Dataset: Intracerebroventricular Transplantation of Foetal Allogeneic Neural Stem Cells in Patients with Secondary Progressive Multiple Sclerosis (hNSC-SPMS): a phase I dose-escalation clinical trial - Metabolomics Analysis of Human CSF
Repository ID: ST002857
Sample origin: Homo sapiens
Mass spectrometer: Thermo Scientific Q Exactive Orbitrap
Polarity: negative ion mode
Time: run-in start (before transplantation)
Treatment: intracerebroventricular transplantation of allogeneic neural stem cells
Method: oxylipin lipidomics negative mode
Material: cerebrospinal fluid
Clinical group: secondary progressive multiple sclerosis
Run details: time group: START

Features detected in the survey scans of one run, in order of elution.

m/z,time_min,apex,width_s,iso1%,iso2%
179.9356,2.30,2.8e4,62,-,-
305.0886,2.30,2.0e4,4,-,-
235.9260,2.31,8.3e4,71,-,-
183.1020,2.31,3.5e4,47,-,-
498.0937,2.31,8.0e4,88,-,-
172.1052,2.31,2.6e4,22,-,-
387.9608,2.32,3.8e4,3,-,-
297.0753,2.32,3.1e5,3,-,-
299.0722,2.32,1.1e5,3,-,-
406.0211,2.32,9.8e4,3,17,-
506.0372,2.32,9.5e4,3,27,-
405.1921,2.32,8.4e4,2,-,-
364.0218,2.32,7.7e4,3,-,-
150.9878,2.32,7.2e4,3,-,-
145.0860,2.32,6.6e4,76,-,-
329.1762,2.32,6.2e4,2,-,-
361.0237,2.32,6.1e4,3,-,-
341.0649,2.32,5.7e4,3,-,-
351.1305,2.32,5.3e4,2,-,-
385.9636,2.32,5.1e4,3,-,-
323.0545,2.32,4.8e4,3,-,-
576.1162,2.32,4.1e4,2,-,-
259.0828,2.32,3.8e4,5,-,-
395.9920,2.32,3.7e4,3,-,-
363.0240,2.32,3.6e4,2,-,-
303.1455,2.32,3.6e4,5,-,-
243.0880,2.32,3.1e4,3,-,-
329.0736,2.32,2.9e4,2,-,-
167.1069,2.32,2.7e4,4,-,-
377.0675,2.32,2.1e4,2,-,-
178.9197,2.32,2.0e4,10,-,-
301.0060,2.33,1.4e5,3,-,-
282.9950,2.33,3.2e4,3,-,-
302.0055,2.33,2.8e4,4,-,-
204.9662,2.33,2.5e4,89,-,-
303.0033,2.33,2.2e4,2,-,-
300.0257,2.34,8.6e4,3,-,-
301.0235,2.34,7.2e4,3,-,-
171.0193,2.34,3.6e4,148,-,-
353.0139,2.34,3.3e4,3,-,-
257.1396,2.36,5.7e4,19,-,-
407.2079,2.37,2.7e5,2,24,-
331.1919,2.37,4.5e4,2,-,-
397.1781,2.37,3.7e4,2,-,-
153.0548,2.37,2.1e4,8,-,-
118.9256,2.38,6.2e4,3,-,-
231.9675,2.38,2.2e4,54,-,-
481.2446,2.38,2.6e4,2,-,-
193.0501,2.38,2.5e4,3,-,-
164.9304,2.38,2.5e4,51,-,-
141.0547,2.40,2.5e4,78,-,-
465.2130,2.40,2.3e4,4,-,-
411.1583,2.40,2.2e5,4,22,31
428.0930,2.41,3.5e4,5,-,-
225.9153,2.41,2.6e4,44,-,-
229.0689,2.41,2.5e4,69,-,-
270.2157,2.41,2.3e4,90,-,-
283.1555,2.41,2.3e4,16,-,-
227.0042,2.42,1.5e5,3,-,-
291.0161,2.42,1.5e5,3,-,-
243.0358,2.42,1.4e5,3,-,-
357.0078,2.42,1.3e5,3,15,15
385.9619,2.42,1.2e5,3,19,-
277.0158,2.42,1.2e5,3,-,-
375.9328,2.42,1.0e5,3,-,-
485.9778,2.42,1.0e5,2,26,-
343.9620,2.42,8.9e4,3,-,-
283.0864,2.42,3.9e4,2,-,-
331.0710,2.42,3.5e4,3,-,-
342.9644,2.42,3.5e4,3,-,-
344.9605,2.42,3.3e4,2,-,-
283.2646,2.42,3.3e4,97,-,-
425.9153,2.42,2.7e4,1,-,-
534.0016,2.42,2.7e4,1,-,-
355.0288,2.42,2.5e4,2,-,-
756.0750,2.42,2.4e4,2,-,-
189.9563,2.42,2.4e4,58,-,-
403.1977,2.42,2.3e4,6,-,-
357.9669,2.42,2.0e4,1,-,-
242.0378,2.43,2.0e5,2,11,-
226.0065,2.43,1.9e5,3,-,-
365.9039,2.43,1.4e5,3,19,75
331.0091,2.43,1.0e5,2,-,-
287.0448,2.43,9.0e4,2,-,-
340.9641,2.43,7.4e4,3,-,-
279.0129,2.43,5.7e4,2,-,-
309.0141,2.43,5.5e4,2,-,-
383.9825,2.43,4.7e4,2,-,-
377.9296,2.43,4.6e4,3,-,-
447.0644,2.43,4.0e4,52,-,-
329.9275,2.43,3.7e4,3,-,-
459.9991,2.43,3.5e4,2,-,-
369.8979,2.43,3.1e4,2,-,-
330.9357,2.43,2.9e4,2,-,-
339.9559,2.43,2.6e4,3,-,-
507.9595,2.43,2.5e4,3,-,-
210.9500,2.43,2.3e4,66,-,-
333.9335,2.43,2.2e4,2,-,-
200.8584,2.43,2.2e4,15,-,-
300.0256,2.43,1.5e5,3,-,-
301.0235,2.43,1.2e5,3,-,-
242.9434,2.43,6.4e4,94,-,-
222.6784,2.43,6.3e4,2,-,-
353.0138,2.43,3.4e4,2,-,-
282.9951,2.43,2.5e4,7,-,-
287.9418,2.43,2.5e4,48,-,-
757.0748,2.43,2.2e4,2,-,-
281.9502,2.43,2.0e4,63,-,-
223.3757,2.44,9.0e4,3,-,-
405.9255,2.44,2.3e4,2,-,-
150.9818,2.44,2.1e4,60,-,-
187.1334,2.44,5.9e4,35,-,-
372.0660,2.44,2.3e4,72,-,-
264.9662,2.44,2.0e4,3,-,-
270.0788,2.45,1.6e5,2,20,-
156.9983,2.45,3.5e4,85,-,-
145.9662,2.45,2.2e4,61,-,-
190.9494,2.45,2.0e4,57,-,-
289.1661,2.46,3.8e4,3,-,-
327.9743,2.46,3.8e4,4,-,-
201.1128,2.46,1.5e5,9,14,-
224.0321,2.46,7.5e4,5,-,-
223.0945,2.46,2.4e4,6,-,-
301.0061,2.48,1.4e5,3,-,-
381.2034,2.48,9.5e4,4,23,-
136.0394,2.48,2.3e4,52,-,-
285.0898,2.48,2.9e4,2,-,-
302.0051,2.48,2.9e4,3,-,-
159.1018,2.50,1.3e5,4,-,-
118.9256,2.50,6.1e4,2,-,-
375.0249,2.50,2.7e4,5,-,-
583.2568,2.50,2.3e4,2,-,-
228.1603,2.50,8.2e4,4,-,-
236.9121,2.50,2.1e4,62,-,-
130.9826,2.51,4.0e4,138,-,-
303.9890,2.52,1.6e5,72,-,-
253.9551,2.52,4.5e4,65,-,-
300.0257,2.52,1.1e5,3,-,-
301.0235,2.52,9.5e4,3,-,-
257.1759,2.52,3.4e4,138,-,-
353.0140,2.52,3.0e4,3,-,-
367.0142,2.52,2.7e4,2,-,-
104.9267,2.52,2.4e4,62,-,-
180.9726,2.54,1.0e5,72,-,-
118.9256,2.54,6.0e4,2,-,-
178.9770,2.55,1.1e5,72,-,-
335.9166,2.56,2.3e4,55,-,-
170.8325,2.56,2.8e4,79,-,-
409.2235,2.57,4.9e4,2,-,-
168.8355,2.57,2.0e4,56,-,-
417.2134,2.58,4.3e4,6,-,-
237.0439,2.58,3.3e4,3,-,-
359.1504,2.59,2.0e4,6,-,-
287.1505,2.61,2.2e4,10,-,-
487.2553,2.61,5.4e4,3,-,-
152.0344,2.61,2.6e4,4,-,-
339.9196,2.62,3.4e4,71,-,-
239.9030,2.63,3.8e4,69,-,-
271.1555,2.65,5.7e4,8,-,-
289.0415,2.65,2.3e4,2,-,-
287.0448,2.65,2.3e5,2,-,-
242.0379,2.65,2.0e5,2,-,-
211.0460,2.65,1.5e5,3,-,-
243.0358,2.65,1.3e5,3,-,-
168.9986,2.65,8.4e4,3,-,-
151.9875,2.65,4.7e4,2,-,-
411.2392,2.65,3.7e4,3,-,-
385.9619,2.65,3.4e4,2,-,-
288.0440,2.65,3.2e4,2,-,-
152.9847,2.65,2.8e4,2,-,-
152.9672,2.65,2.7e4,2,-,-
277.0159,2.65,2.6e4,2,-,-
485.9781,2.65,2.5e4,2,-,-
343.9621,2.65,2.2e4,2,-,-
118.9257,2.66,6.2e4,6,-,-
159.8930,2.66,6.0e4,150,-,-
365.9037,2.66,2.0e4,3,-,-
645.1311,2.67,2.5e4,86,-,-
255.1350,2.67,2.0e4,67,-,-
197.1178,2.67,2.3e4,82,-,-
215.1286,2.69,1.3e5,9,11,-
223.3763,2.69,2.1e4,5,-,-
237.1108,2.69,2.0e4,8,-,-
355.1767,2.70,2.6e4,2,-,-
183.9123,2.71,2.0e4,49,-,-
339.1816,2.72,4.7e4,2,-,-
227.1287,2.75,5.1e4,63,-,-
303.1815,2.75,4.2e4,2,-,-
245.0832,2.76,4.3e4,2,-,-
573.1094,2.76,3.6e4,84,-,-
267.0852,2.76,2.1e4,4,-,-
431.2289,2.77,1.2e5,6,23,-
199.0971,2.77,6.3e4,6,-,-
118.9256,2.77,5.7e4,5,-,-
179.0707,2.77,3.3e4,27,-,-
453.2111,2.77,2.3e4,4,-,-
167.0705,2.77,2.2e4,22,-,-
208.0613,2.77,2.1e4,8,-,-
230.9557,2.80,2.0e4,70,-,-
249.9782,2.80,2.4e5,70,-,-
310.1640,2.80,4.0e4,4,-,-
166.0499,2.80,2.4e4,15,-,-
201.1491,2.81,3.3e4,48,-,-
237.0439,2.81,3.3e4,3,-,-
205.9879,2.81,2.6e4,67,-,-
118.9256,2.82,5.2e4,3,-,-
226.9867,2.82,7.1e4,3,-,-
127.0389,2.83,2.7e4,7,-,-
300.0257,2.85,1.1e5,3,-,-
301.0235,2.85,9.0e4,3,-,-
345.0323,2.85,4.0e4,3,-,-
367.0142,2.85,3.6e4,2,-,-
353.0140,2.85,3.5e4,3,-,-
223.3759,2.85,2.1e4,5,-,-
118.9256,2.86,5.0e4,2,-,-
161.8933,2.86,3.8e4,147,-,-
257.9137,2.86,2.2e4,60,-,-
190.0108,2.86,2.0e4,54,-,-
221.9830,2.87,2.9e4,69,-,-
251.0962,2.88,3.1e4,8,-,-
255.1604,2.88,2.3e4,39,-,-
118.9256,2.89,5.3e4,3,-,-
181.8968,2.90,2.6e4,64,-,-
239.9493,2.91,2.6e4,69,-,-
222.0848,2.96,3.1e4,7,-,-
304.0399,2.97,3.6e4,4,-,-
273.1711,2.98,6.3e4,13,-,-
269.1397,2.98,2.1e4,11,-,-
118.9256,3.00,5.3e4,2,-,-
206.9723,3.01,3.6e4,70,-,-
165.0912,3.02,4.4e4,3,-,-
221.0817,3.02,2.2e5,9,-,-
302.0052,3.03,8.2e4,3,-,-
303.0027,3.03,5.6e4,3,-,-
118.9257,3.03,5.1e4,9,-,-
347.0115,3.03,4.5e4,3,-,-
289.0696,3.03,3.9e4,8,-,-
282.9952,3.04,4.6e4,4,-,-
281.1372,3.04,4.0e4,7,-,-
299.1866,3.06,3.1e4,6,-,-
211.1336,3.06,2.8e4,24,-,-
624.3395,3.06,2.6e4,3,-,-
317.1971,3.07,5.2e4,2,-,-
127.0384,3.07,2.3e4,4,-,-
115.9195,3.08,3.1e5,91,-,-
375.0247,3.08,2.4e5,3,30,15
357.0142,3.08,1.1e5,4,26,13
229.1443,3.10,1.4e5,6,16,-
439.1530,3.10,3.9e4,7,-,-
251.1265,3.10,2.2e4,5,-,-
315.0582,3.10,2.3e5,2,-,-
403.9461,3.10,1.3e5,3,26,49
351.0347,3.10,9.5e4,3,-,-
291.0162,3.10,7.2e4,3,-,-
413.9750,3.10,6.1e4,2,-,-
353.0316,3.10,4.9e4,2,-,-
316.0573,3.10,4.9e4,2,-,-
385.0216,3.10,4.6e4,2,-,-
300.0432,3.10,4.5e4,2,-,-
295.1553,3.10,3.2e4,3,-,-
365.0347,3.10,3.0e4,2,-,-
317.0545,3.10,2.9e4,3,-,-
359.0222,3.10,2.6e4,2,-,-
511.2916,3.11,3.0e4,2,-,-
239.0923,3.12,3.4e4,3,-,-
249.1132,3.13,5.2e4,5,-,-
160.8919,3.15,6.7e4,150,-,-
289.1060,3.15,3.7e4,7,-,-
127.0387,3.15,3.0e4,3,-,-
221.1181,3.16,1.2e5,7,13,-
116.9198,3.16,4.5e4,80,-,-
206.0818,3.17,2.5e4,4,-,-
259.1189,3.18,2.3e4,4,-,-
195.1385,3.19,2.4e4,5,-,-
315.1815,3.22,9.4e4,3,17,-
215.1649,3.22,5.6e4,14,-,-
209.1543,3.22,1.9e5,3,13,-
253.1446,3.22,1.0e5,3,14,-
321.1321,3.22,2.6e4,3,-,-
271.1916,3.25,2.5e4,14,-,-
300.0257,3.26,5.6e4,6,-,-
193.0864,3.26,7.8e4,3,-,-
427.0325,3.26,3.4e4,4,-,-
301.0236,3.27,5.1e4,6,-,-
255.0546,3.27,4.2e4,2,-,-
403.9460,3.28,2.4e5,3,20,36
405.0893,3.28,4.9e4,2,-,-
118.9256,3.28,4.8e4,5,-,-
368.9772,3.28,4.0e4,2,-,-
359.0027,3.28,2.8e4,2,-,-
330.2369,3.28,2.6e4,3,-,-
256.2364,3.28,2.6e4,87,-,-
204.9400,3.28,2.3e4,64,-,-
744.1410,3.28,2.3e4,97,-,-
137.0265,3.28,2.1e4,66,-,-
407.0688,3.28,2.9e5,2,24,11
300.0427,3.28,2.6e5,3,11,-
385.0234,3.28,2.3e5,3,22,10
316.0572,3.28,2.1e5,3,-,-
413.9749,3.28,1.5e5,3,18,-
301.0409,3.28,9.5e4,3,-,-
686.0113,3.28,9.4e4,2,58,-
371.9753,3.28,7.5e4,3,-,-
684.0354,3.28,7.3e4,2,65,-
292.0148,3.28,7.2e4,2,-,-
434.9910,3.28,7.1e4,2,-,-
370.9773,3.28,7.0e4,3,-,-
359.0219,3.28,6.6e4,3,-,-
154.9463,3.28,6.4e4,3,-,-
228.9835,3.28,4.9e4,2,-,-
293.0130,3.28,4.8e4,3,-,-
245.9965,3.28,4.8e4,2,-,-
400.9894,3.28,4.5e4,2,-,-
559.9966,3.28,4.1e4,2,-,-
463.9569,3.28,3.8e4,3,-,-
399.0102,3.28,3.6e4,3,-,-
355.0289,3.28,3.5e4,2,-,-
507.0309,3.28,3.1e4,1,-,-
282.9949,3.28,3.1e4,3,-,-
393.0533,3.28,3.1e4,2,-,-
215.0044,3.28,3.0e4,3,-,-
436.9699,3.28,3.0e4,1,-,-
405.0274,3.28,2.9e4,2,-,-
280.9884,3.28,2.8e4,3,-,-
595.1216,3.28,2.7e4,113,-,-
446.9947,3.28,2.7e4,3,-,-
383.0329,3.28,2.6e4,2,-,-
439.9227,3.28,2.4e4,3,-,-
210.9549,3.28,2.3e4,1,-,-
155.1068,3.28,2.0e4,8,-,-
320.0328,3.29,1.9e5,2,-,-
375.0246,3.29,1.4e5,3,29,19
287.0447,3.29,1.3e5,3,-,-
357.0156,3.29,1.2e5,2,-,-
272.9925,3.29,8.3e4,2,-,-
301.0057,3.29,7.8e4,3,-,-
419.9604,3.29,7.5e4,3,-,-
227.9860,3.29,7.5e4,2,-,-
321.0303,3.29,7.4e4,2,-,-
208.9753,3.29,7.4e4,2,-,-
421.0846,3.29,7.1e4,2,-,-
461.9598,3.29,6.5e4,2,-,-
418.9623,3.29,6.1e4,2,-,-
297.5820,3.29,5.2e4,3,-,-
454.9817,3.29,5.2e4,1,-,-
527.0209,3.29,4.5e4,1,-,-
561.9756,3.29,4.5e4,2,-,-
420.9583,3.29,4.4e4,2,37,-
453.0127,3.29,3.6e4,2,-,-
246.9942,3.29,3.5e4,2,-,-
358.0137,3.29,3.5e4,2,-,-
397.0033,3.29,3.2e4,2,-,-
431.0312,3.29,3.2e4,3,-,-
416.9619,3.29,2.6e4,2,-,-
405.0533,3.29,2.4e4,2,-,-
745.1394,3.29,2.0e4,56,-,-
296.5102,3.29,3.7e4,3,-,-
317.6263,3.29,3.5e4,2,-,-
447.0828,3.29,2.6e4,92,-,-
222.6786,3.29,2.5e4,4,-,-
250.9818,3.29,2.1e4,61,-,-
227.1650,3.30,1.2e5,8,13,-
421.2446,3.30,2.0e4,3,-,-
261.0986,3.31,2.9e4,9,-,-
283.1919,3.31,2.4e4,18,-,-
285.2072,3.33,2.8e4,9,-,-
217.1124,3.35,3.0e4,59,-,-
229.1805,3.36,2.5e4,3,-,-
209.0667,3.37,4.5e4,77,-,-
447.1340,3.37,3.7e4,1,-,-
329.2335,3.38,1.8e5,3,21,-
135.0472,3.38,4.4e4,33,-,-
464.1135,3.38,2.2e5,179,39,-
199.1334,3.38,1.1e5,128,-,-
384.9824,3.38,9.5e4,2,-,-
382.0028,3.38,8.6e4,1,-,-
221.0485,3.39,2.5e5,2,-,-
357.0138,3.39,1.7e5,3,-,-
164.9265,3.39,1.3e5,106,-,-
530.0425,3.40,1.7e5,3,-,-
593.1224,3.40,1.6e5,3,-,-
277.0338,3.40,1.6e5,4,-,-
375.0242,3.40,1.5e5,3,-,-
150.9876,3.40,1.5e5,3,-,-
185.1177,3.40,1.4e5,2,-,-
192.9804,3.40,1.3e5,3,-,-
158.9776,3.40,1.3e5,116,-,-
114.9328,3.40,1.2e5,4,-,-
225.7567,3.40,1.6e5,4,-,-
173.1175,3.40,1.2e5,14,-,-
608.0362,3.40,1.0e5,3,-,-
150.0079,3.41,3.1e5,3,-,-
307.0348,3.41,2.6e5,5,-,-
243.0354,3.41,2.2e5,3,-,-
351.0344,3.41,1.5e5,3,-,-
384.9499,3.41,1.4e5,3,-,-
600.0259,3.41,1.2e5,4,-,-
223.6772,3.41,2.2e5,1,-,-
463.2342,3.41,2.1e5,6,-,-
381.9664,3.41,1.5e5,4,-,-
